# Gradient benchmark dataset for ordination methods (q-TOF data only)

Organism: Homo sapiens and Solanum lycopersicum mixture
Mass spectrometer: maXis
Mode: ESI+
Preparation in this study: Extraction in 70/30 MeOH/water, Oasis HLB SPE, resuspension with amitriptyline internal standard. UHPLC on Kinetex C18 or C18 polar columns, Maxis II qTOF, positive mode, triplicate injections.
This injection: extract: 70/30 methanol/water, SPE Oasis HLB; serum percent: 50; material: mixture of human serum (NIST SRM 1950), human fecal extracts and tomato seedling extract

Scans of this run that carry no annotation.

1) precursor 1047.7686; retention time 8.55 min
(104.1074 126)
(184.0744 270)
(506.3633 53)
(524.3696 999)
(525.3735 267)
(526.3778 35)

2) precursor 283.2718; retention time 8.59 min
(79.0565 173)
(91.0549 259)
(93.0706 795)
(95.0861 618)
(97.0652 410)
(97.1012 356)
(107.0863 999)
(109.1021 478)
(111.0804 287)
(111.1177 180)
(121.1015 824)
(125.0975 233)
(135.1174 863)
(136.1212 134)
(139.1123 234)
(149.1347 605)
(163.1483 252)
(177.1642 203)

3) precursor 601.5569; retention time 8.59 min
(125.0969 107)
(135.1178 186)
(139.1126 157)
(149.1334 221)
(153.1286 179)
(163.1491 187)
(167.1443 159)
(177.1647 177)
(181.1598 165)
(191.1804 127)
(195.1752 161)
(209.1915 125)
(247.2428 807)
(248.2465 155)
(265.2533 999)
(266.2565 214)
(283.2636 649)
(284.2669 138)

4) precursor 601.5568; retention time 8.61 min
(121.1021 116)
(125.0970 116)
(135.1176 199)
(139.1127 170)
(149.1336 221)
(153.1285 179)
(163.1492 189)
(167.1442 165)
(177.1646 180)
(181.1598 167)
(191.1805 140)
(195.1756 149)
(247.2427 794)
(248.2462 152)
(265.2533 999)
(266.2566 194)
(283.2637 650)
(284.2668 130)

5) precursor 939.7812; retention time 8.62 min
(339.2208 106)
(357.2310 427)
(358.2349 77)
(375.2412 160)
(376.2449 32)
(639.4862 999)
(640.4894 386)
(641.4924 78)

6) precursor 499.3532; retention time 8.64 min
(187.0736 38)
(317.2463 87)
(335.2558 999)
(336.2584 223)
(337.2662 34)
(480.3195 120)
(481.3260 439)
(482.3302 118)

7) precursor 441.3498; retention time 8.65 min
(137.0953 81)
(140.0700 237)
(151.0805 33)
(157.0146 38)
(165.0919 999)
(166.0951 81)
(174.9958 62)
(176.9868 32)
(185.0153 58)
(189.0051 103)
(199.0269 37)
(203.0191 51)
(205.1254 45)
(215.0598 62)
(337.1631 42)
(339.1823 31)
(339.2092 37)

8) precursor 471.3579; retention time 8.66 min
(133.1080 187)
(165.0934 637)
(177.0941 200)
(189.0906 156)
(189.1614 262)
(205.1236 184)
(247.2455 149)
(265.2513 146)
(303.1797 173)
(321.2754 999)
(322.2865 228)
(339.2225 963)
(340.2197 153)
(357.2302 919)
(358.2279 177)
(375.2511 156)
(427.3569 290)
(469.3186 202)

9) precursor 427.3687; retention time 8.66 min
(137.0962 59)
(163.0763 36)
(165.0920 999)
(166.0953 118)
(205.1230 186)
(339.2212 143)
(357.2310 67)

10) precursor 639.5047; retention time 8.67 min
(321.2064 58)
(339.2217 746)
(340.2259 140)
(357.2299 999)
(358.2360 185)
(359.2363 47)
(375.2434 320)
(376.2436 36)

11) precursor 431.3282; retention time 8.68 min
(134.0282 76)
(145.1028 61)
(147.1188 82)
(151.0769 373)
(161.1336 370)
(165.0930 138)
(166.0960 57)
(177.0917 77)
(191.1072 181)
(201.1654 72)
(253.1948 394)
(254.1985 70)
(271.2071 999)
(272.2083 248)
(273.2125 65)
(289.2157 133)
(355.2639 75)
(413.3022 92)

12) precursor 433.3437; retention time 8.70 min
(95.0859 52)
(134.0257 48)
(145.1014 49)
(147.1179 96)
(151.0763 118)
(161.1333 702)
(162.1369 96)
(163.1143 49)
(165.0932 49)
(177.0925 100)
(191.1080 55)
(201.1638 54)
(253.1978 272)
(254.1965 145)
(271.2050 444)
(272.2112 187)
(289.2177 999)
(290.2202 212)
